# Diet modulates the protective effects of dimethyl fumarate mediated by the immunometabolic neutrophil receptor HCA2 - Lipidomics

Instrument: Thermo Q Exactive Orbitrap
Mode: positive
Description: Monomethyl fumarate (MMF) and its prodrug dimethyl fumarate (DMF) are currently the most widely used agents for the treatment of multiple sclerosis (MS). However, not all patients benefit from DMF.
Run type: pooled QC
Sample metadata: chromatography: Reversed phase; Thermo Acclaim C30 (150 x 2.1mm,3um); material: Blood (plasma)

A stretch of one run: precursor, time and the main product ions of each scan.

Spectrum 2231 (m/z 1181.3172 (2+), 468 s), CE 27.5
242.690 10; 381.281 10; 459.689 11; 573.493 14; 595.471 100; 596.478 25; 645.488 64; 646.494 30; 719.461 46; 720.461 13; 769.483 23; 778.541 48; 779.546 24; 828.562 25; 829.559 25; 1048.368 13; 1350.428 13; 1540.236 15

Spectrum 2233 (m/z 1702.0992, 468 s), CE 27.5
135.336 11; 146.982 27; 149.535 12; 153.615 13; 169.564 11; 189.394 14; 194.777 12; 211.933 13; 645.489 100; 710.622 16; 769.484 43; 1653.658 23

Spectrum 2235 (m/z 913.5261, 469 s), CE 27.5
73.046 11; 79.005 13; 86.097 32; 91.948 33; 91.954 47; 146.983 26; 165.941 13; 355.411 15; 449.225 15; 454.831 15; 621.371 17; 645.490 100; 769.490 28; 792.649 17; 828.551 22

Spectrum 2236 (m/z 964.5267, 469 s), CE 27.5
86.097 19; 91.952 65; 118.982 9; 146.982 48; 229.059 9; 520.256 11; 645.489 100; 651.001 11; 769.478 27; 828.562 20; 885.472 10

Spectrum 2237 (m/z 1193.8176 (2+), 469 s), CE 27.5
184.360 11; 326.882 13; 383.569 16; 457.565 14; 595.472 47; 596.478 24; 619.474 75; 645.485 100; 646.490 23; 719.462 19; 743.476 31; 769.482 30; 778.539 28; 802.532 24; 828.558 27; 829.567 20; 1065.107 18; 1102.645 19; 1429.075 20; 1523.066 20

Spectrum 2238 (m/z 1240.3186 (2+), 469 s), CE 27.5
183.112 16; 201.301 14; 338.469 21; 490.257 24; 595.476 59; 605.844 24; 645.490 100; 646.490 35; 719.470 40; 769.487 55; 828.557 62; 1782.791 28; 1852.627 31; 1967.955 30

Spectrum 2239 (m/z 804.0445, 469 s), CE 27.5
67.054 1; 68.941 1; 86.097 16; 91.055 2; 91.948 3; 91.955 4; 95.124 1; 125.001 2; 146.982 25; 182.874 1; 184.074 100; 185.077 2; 259.314 1; 313.276 1; 417.040 1; 598.491 2; 619.470 3; 620.375 2; 620.476 29; 621.478 2; 665.552 2; 744.471 3

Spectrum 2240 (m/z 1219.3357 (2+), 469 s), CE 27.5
174.416 11; 186.269 12; 199.982 11; 276.360 14; 353.310 14; 595.475 25; 619.474 41; 620.483 22; 645.487 100; 646.491 84; 769.476 39; 770.491 21; 803.545 22; 828.561 19; 829.562 43

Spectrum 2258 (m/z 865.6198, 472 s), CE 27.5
91.949 64; 91.955 45; 184.074 100; 248.956 21; 282.140 22; 310.283 22; 601.648 24; 737.240 24; 855.962 25

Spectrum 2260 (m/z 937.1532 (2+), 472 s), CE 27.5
133.086 10; 144.123 3; 155.684 3; 196.066 4; 203.510 3; 205.212 3; 309.279 100; 310.284 18; 415.717 4; 446.520 4; 536.624 5; 648.542 5; 669.801 5; 703.134 5; 1055.845 5

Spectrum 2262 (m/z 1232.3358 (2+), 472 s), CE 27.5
172.646 28; 174.468 24; 244.307 34; 304.692 34; 355.645 35; 445.500 40; 461.583 39; 514.991 38; 595.477 52; 621.487 38; 645.492 100; 646.494 74; 828.558 50; 858.225 40; 917.901 46; 1286.814 40; 1299.554 42; 1406.234 47; 1939.302 51; 2039.488 51; 2349.463 50

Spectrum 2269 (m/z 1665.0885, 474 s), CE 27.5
118.034 2; 124.999 2; 129.124 2; 146.982 10; 174.244 2; 174.597 2; 184.074 100; 203.774 2; 263.845 3; 296.070 3; 316.513 3; 319.201 3; 600.508 4; 621.490 14; 622.494 12; 745.489 6; 746.490 5; 761.889 4; 806.571 4; 1534.093 4

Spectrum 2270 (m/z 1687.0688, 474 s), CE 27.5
124.008 6; 146.982 60; 184.074 36; 408.356 11; 445.978 13; 482.765 13; 621.490 51; 622.491 35; 623.502 15; 645.488 100; 746.485 20; 769.484 26; 805.560 13; 828.562 18; 1205.729 14

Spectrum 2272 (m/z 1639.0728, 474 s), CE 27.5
119.304 3; 126.526 3; 139.984 3; 146.982 18; 147.417 4; 184.074 100; 253.122 6; 279.868 5; 335.908 5; 343.199 6; 357.791 6; 367.172 6; 467.349 7; 595.472 11; 720.457 9; 1071.895 8; 1359.974 8; 1453.487 8

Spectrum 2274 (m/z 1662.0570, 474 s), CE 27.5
139.431 21; 146.982 63; 184.074 100; 185.198 24; 226.256 22; 338.025 29; 450.898 34; 604.935 37; 619.480 97; 620.474 51; 621.488 53; 637.035 39; 1196.992 41

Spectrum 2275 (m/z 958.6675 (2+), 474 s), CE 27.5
133.086 15; 133.320 3; 166.775 3; 224.926 4; 260.674 3; 277.334 4; 309.280 100; 310.282 23; 1142.274 5

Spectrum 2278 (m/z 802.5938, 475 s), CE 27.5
67.055 2; 69.070 2; 71.073 2; 71.086 2; 81.070 3; 86.097 46; 91.055 4; 91.950 4; 93.070 2; 95.086 5; 109.102 4; 131.086 2; 146.982 94; 184.074 40; 188.009 2; 313.274 8; 487.221 4; 597.489 10; 619.368 2; 619.472 100; 619.579 2; 743.465 12

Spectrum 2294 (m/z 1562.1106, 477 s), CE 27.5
125.000 3; 146.982 6; 184.074 100; 198.089 3; 502.334 2; 573.488 1; 595.475 4; 596.477 1; 621.488 6; 622.495 3; 670.876 1; 689.714 1; 720.469 2; 745.484 2; 746.490 2; 779.535 1; 780.560 3; 782.576 1; 805.558 1; 806.571 1; 1531.809 1

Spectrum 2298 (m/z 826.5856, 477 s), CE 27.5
86.097 9; 91.948 8; 91.954 16; 146.982 4; 161.135 3; 184.074 100; 495.906 4; 545.119 3; 643.466 4

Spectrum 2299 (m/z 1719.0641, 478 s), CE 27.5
119.086 30; 121.734 30; 146.982 48; 172.521 29; 191.693 48; 313.274 69; 345.201 39; 530.315 46; 534.424 47; 579.175 45; 599.513 100; 600.508 55; 621.484 84; 666.131 50; 803.790 47; 1107.121 64; 1116.891 50

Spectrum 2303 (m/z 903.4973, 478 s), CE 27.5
82.077 3; 91.953 16; 252.238 3; 286.966 3; 286.991 100; 305.003 6; 485.207 4; 903.504 21

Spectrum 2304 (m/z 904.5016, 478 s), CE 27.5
64.933 6; 83.086 6; 91.953 28; 131.141 7; 203.181 7; 286.991 100; 287.994 9; 305.981 19; 313.275 22; 599.503 24; 756.254 8; 876.495 7; 904.498 19

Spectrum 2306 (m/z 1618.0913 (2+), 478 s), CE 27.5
261.622 29; 269.740 32; 294.320 29; 295.243 30; 300.752 27; 440.083 29; 526.178 32; 534.278 34; 621.485 100; 622.487 42; 804.558 71; 1765.937 44; 2119.452 44

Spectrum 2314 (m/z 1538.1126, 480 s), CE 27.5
125.000 3; 146.983 1; 184.074 100; 756.544 2; 782.564 2

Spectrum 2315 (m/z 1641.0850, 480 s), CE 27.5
125.000 3; 146.982 3; 184.074 100; 184.098 2; 196.176 2; 244.494 1; 489.989 1; 538.533 2; 612.133 2; 621.492 3; 622.490 3; 745.481 2; 746.485 2; 782.564 2

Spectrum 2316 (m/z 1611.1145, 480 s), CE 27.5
146.982 70; 157.773 5; 184.074 21; 198.091 7; 242.961 7; 361.451 8; 599.506 20; 600.513 10; 621.488 100; 622.491 41; 623.496 10; 645.488 80; 646.491 59; 745.485 28; 746.486 19; 769.483 31; 770.484 20; 804.566 16; 805.563 20; 829.569 14; 877.042 10; 1132.812 9

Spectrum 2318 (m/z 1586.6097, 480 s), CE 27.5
146.982 43; 184.074 7; 198.089 5; 263.238 1; 465.240 5; 502.330 2; 524.317 1; 599.506 22; 600.512 3; 620.471 1; 621.488 100; 622.492 18; 745.481 38; 746.487 7; 804.555 35; 805.559 6

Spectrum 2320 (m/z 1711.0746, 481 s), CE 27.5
146.983 51; 147.972 6; 184.073 14; 186.588 8; 196.363 9; 236.999 9; 245.554 8; 286.991 11; 304.947 10; 417.429 10; 465.236 10; 486.573 10; 599.504 20; 600.512 14; 621.487 100; 622.490 54; 645.488 12; 745.483 40; 746.485 15; 804.555 38; 805.561 23; 979.973 11

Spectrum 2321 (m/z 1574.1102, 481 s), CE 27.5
121.558 11; 133.315 10; 146.982 80; 184.074 91; 198.088 11; 201.619 12; 306.196 15; 370.258 17; 411.391 16; 546.654 17; 576.629 17; 595.474 19; 607.477 27; 621.490 100; 622.493 35; 745.485 34; 746.488 23; 759.647 21; 804.558 39; 805.560 25

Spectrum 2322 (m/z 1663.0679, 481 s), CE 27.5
126.204 7; 146.982 73; 182.229 8; 184.074 77; 222.661 9; 279.712 9; 408.608 10; 434.735 13; 450.792 13; 543.112 12; 552.305 14; 599.512 25; 621.487 100; 622.493 19; 745.483 44; 804.555 29; 861.744 14; 1284.578 15

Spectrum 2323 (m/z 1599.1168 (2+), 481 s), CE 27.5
298.435 9; 326.035 9; 372.276 10; 457.918 10; 599.510 16; 621.487 100; 622.495 40; 645.487 26; 646.494 13; 745.482 41; 746.486 18; 769.484 18; 804.555 61; 805.562 27; 828.561 20; 1042.845 12; 1071.173 12

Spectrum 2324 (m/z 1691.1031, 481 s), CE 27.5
124.273 6; 126.295 6; 146.982 51; 169.708 6; 178.102 8; 184.074 100; 213.209 8; 277.386 8; 621.488 67; 622.488 49; 623.498 20; 639.469 11; 745.482 24; 746.488 17; 747.499 15; 804.560 18; 805.561 14

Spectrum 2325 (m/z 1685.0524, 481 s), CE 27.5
140.077 7; 146.982 30; 146.992 7; 184.073 10; 204.121 10; 256.863 9; 595.474 15; 621.488 100; 745.481 35; 804.553 23; 1108.454 15; 1268.218 15; 1357.312 14; 1621.064 15

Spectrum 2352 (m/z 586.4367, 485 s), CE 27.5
57.070 1; 58.931 1; 91.952 3; 106.844 1; 142.966 1; 362.192 3; 418.252 20; 474.261 1; 474.315 100; 530.378 29; 586.441 5

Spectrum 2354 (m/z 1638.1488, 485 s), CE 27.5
115.523 3; 116.963 3; 131.107 3; 141.910 3; 143.526 3; 146.145 4; 146.982 9; 178.280 3; 184.074 100; 194.841 3; 203.905 4; 271.581 5; 273.076 4; 283.227 5; 621.494 12; 622.490 6; 658.527 4; 669.191 5; 676.730 6; 723.465 5; 745.490 6

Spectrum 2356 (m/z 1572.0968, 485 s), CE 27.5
123.171 25; 143.876 24; 146.982 62; 161.239 22; 184.074 46; 209.811 28; 234.584 30; 607.475 90; 621.488 100; 731.468 39; 958.451 37; 969.902 40; 1111.052 46; 1265.185 42

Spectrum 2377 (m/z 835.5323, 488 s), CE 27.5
81.070 3; 86.097 5; 91.951 7; 100.891 2; 104.107 2; 184.074 100; 185.077 27; 186.078 20; 187.081 3; 202.898 2; 324.798 2; 384.375 3; 575.504 5; 683.092 3; 742.670 2

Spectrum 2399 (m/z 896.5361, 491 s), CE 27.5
86.097 18; 91.948 14; 91.954 24; 146.982 43; 186.952 10; 494.153 8; 577.642 8; 589.854 8; 645.486 100; 769.483 14; 828.544 20

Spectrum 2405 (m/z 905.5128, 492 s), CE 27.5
73.002 3; 89.060 8; 91.947 7; 91.953 17; 100.070 4; 146.983 5; 148.034 4; 157.067 4; 286.991 100; 461.203 7; 674.808 4; 722.520 7; 905.502 20

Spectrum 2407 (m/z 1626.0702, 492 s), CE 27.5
146.982 54; 157.732 20; 184.074 39; 205.801 21; 216.583 23; 241.693 21; 270.595 28; 526.947 30; 621.491 100; 745.478 44; 939.110 33; 991.065 38; 1187.042 36

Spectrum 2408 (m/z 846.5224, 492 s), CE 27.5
86.097 41; 91.949 14; 91.955 10; 98.133 6; 120.967 8; 146.982 93; 184.074 20; 222.015 32; 223.014 6; 463.223 8; 573.488 21; 595.472 100; 719.463 41; 778.534 23

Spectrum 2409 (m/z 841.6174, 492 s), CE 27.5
91.950 100; 164.069 25; 184.075 97; 201.174 25; 229.784 21; 401.984 23; 415.139 24

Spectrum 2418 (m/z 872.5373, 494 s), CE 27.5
63.061 2; 69.054 6; 86.097 40; 89.060 4; 91.952 13; 95.086 3; 146.982 88; 193.907 3; 246.981 3; 263.237 4; 311.281 3; 465.239 6; 593.785 3; 599.505 22; 621.388 5; 621.487 100; 745.480 36; 774.036 3; 804.549 25

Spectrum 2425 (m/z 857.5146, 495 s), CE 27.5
86.097 5; 91.949 1; 104.107 1; 125.000 2; 184.074 100; 185.077 11; 283.020 6; 674.512 1

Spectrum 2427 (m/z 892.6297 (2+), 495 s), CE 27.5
133.087 16; 134.307 4; 182.912 5; 184.074 6; 209.683 6; 217.663 6; 309.280 100; 310.285 18; 372.044 7; 473.442 7; 746.905 8

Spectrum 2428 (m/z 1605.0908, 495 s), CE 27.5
118.586 5; 122.509 5; 134.826 5; 144.513 5; 146.251 5; 146.982 11; 155.291 6; 184.074 100; 225.224 7; 317.728 9; 357.351 9; 391.419 8; 435.116 8; 455.039 9; 1137.272 13; 1467.952 10

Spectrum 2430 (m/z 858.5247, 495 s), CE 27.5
60.081 1; 86.097 5; 91.950 3; 125.001 1; 184.074 100; 185.077 12; 186.078 3; 283.020 5

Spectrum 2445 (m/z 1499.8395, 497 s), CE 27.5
125.000 5; 184.074 100; 260.214 4; 318.956 5; 471.253 4; 928.751 6; 1191.730 14; 1192.511 5; 1192.752 59; 1467.965 5

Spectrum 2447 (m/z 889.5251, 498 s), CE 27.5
86.097 27; 91.949 100; 91.955 42; 146.982 69; 283.898 18; 618.217 21; 621.486 59; 745.477 26

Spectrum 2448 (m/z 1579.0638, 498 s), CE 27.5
124.659 6; 146.982 18; 153.609 7; 172.987 8; 179.158 7; 184.074 100; 240.213 10; 445.890 13; 595.477 15; 615.705 13; 714.398 15; 746.383 12; 879.378 14; 913.248 13; 1095.325 15; 1118.804 14; 1135.565 13; 1474.550 14

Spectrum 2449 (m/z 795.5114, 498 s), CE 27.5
60.081 1; 86.097 4; 125.000 1; 162.956 2; 184.074 100; 185.078 12

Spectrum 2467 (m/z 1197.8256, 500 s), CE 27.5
91.954 25; 219.175 79; 220.177 45; 563.225 46; 564.232 99; 565.234 100; 566.238 38; 619.286 20; 620.295 44; 621.299 59; 622.301 16; 676.352 40; 677.358 61; 678.360 31; 732.300 16; 732.418 40; 733.424 55; 734.419 44; 789.484 26; 846.544 17; 901.599 17; 902.607 21

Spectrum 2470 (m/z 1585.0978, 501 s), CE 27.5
123.422 4; 146.982 65; 184.074 10; 198.090 11; 264.587 7; 388.235 7; 573.495 9; 595.471 74; 596.474 43; 623.508 7; 645.489 100; 646.492 69; 666.483 9; 719.469 28; 720.473 16; 769.481 36; 770.486 24; 778.540 19; 779.541 25; 828.561 18; 829.560 13; 1449.054 8

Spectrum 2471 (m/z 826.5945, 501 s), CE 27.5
61.891 1; 86.097 4; 91.952 10; 104.107 1; 150.024 1; 184.074 100; 198.892 1; 309.279 2; 596.404 2; 798.119 1; 824.798 1

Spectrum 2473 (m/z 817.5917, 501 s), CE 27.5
78.997 1; 86.097 7; 91.948 3; 91.954 3; 104.108 2; 146.983 4; 184.074 100; 185.078 11; 235.851 2; 634.490 4; 702.131 2

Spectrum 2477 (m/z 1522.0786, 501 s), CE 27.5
146.982 20; 184.060 16; 184.074 100; 578.307 21; 595.474 26; 834.380 20; 855.677 18

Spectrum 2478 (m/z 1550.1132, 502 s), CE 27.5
125.000 3; 146.982 1; 184.074 100; 184.098 2; 198.090 2; 278.183 1; 289.338 1; 519.389 1; 617.881 1; 631.677 2; 806.826 2; 994.294 2

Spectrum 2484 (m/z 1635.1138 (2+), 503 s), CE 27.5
441.237 2; 513.240 2; 623.506 9; 624.508 4; 645.488 100; 646.491 53; 647.499 2; 769.481 54; 770.484 35; 771.492 1; 820.590 2; 828.554 48; 829.558 32; 830.565 1; 1635.114 1

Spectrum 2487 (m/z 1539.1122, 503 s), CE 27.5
154.468 4; 172.836 6; 184.074 100; 300.887 6; 323.797 6; 453.060 5; 872.148 5; 1063.503 6

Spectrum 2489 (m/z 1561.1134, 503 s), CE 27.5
117.605 4; 125.000 7; 125.154 5; 138.168 4; 146.982 9; 182.804 5; 184.074 100; 185.078 7; 346.476 6; 454.766 6; 531.230 8; 542.495 11; 592.135 8; 640.795 7; 666.484 17; 828.554 10

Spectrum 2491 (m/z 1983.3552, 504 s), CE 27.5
142.265 3; 146.982 3; 184.074 100; 196.136 3; 198.089 4; 248.498 3; 284.579 4; 364.618 5; 411.271 5; 418.874 4; 478.330 8; 538.958 5; 645.487 11; 646.492 8; 828.553 6; 950.618 5; 1364.586 6

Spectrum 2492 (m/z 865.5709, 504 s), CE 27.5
91.952 100; 107.131 19; 114.109 17; 117.942 17; 184.074 69; 414.475 22; 577.354 20; 607.086 24

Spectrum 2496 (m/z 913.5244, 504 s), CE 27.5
91.950 100; 95.919 21; 130.144 21; 547.501 27
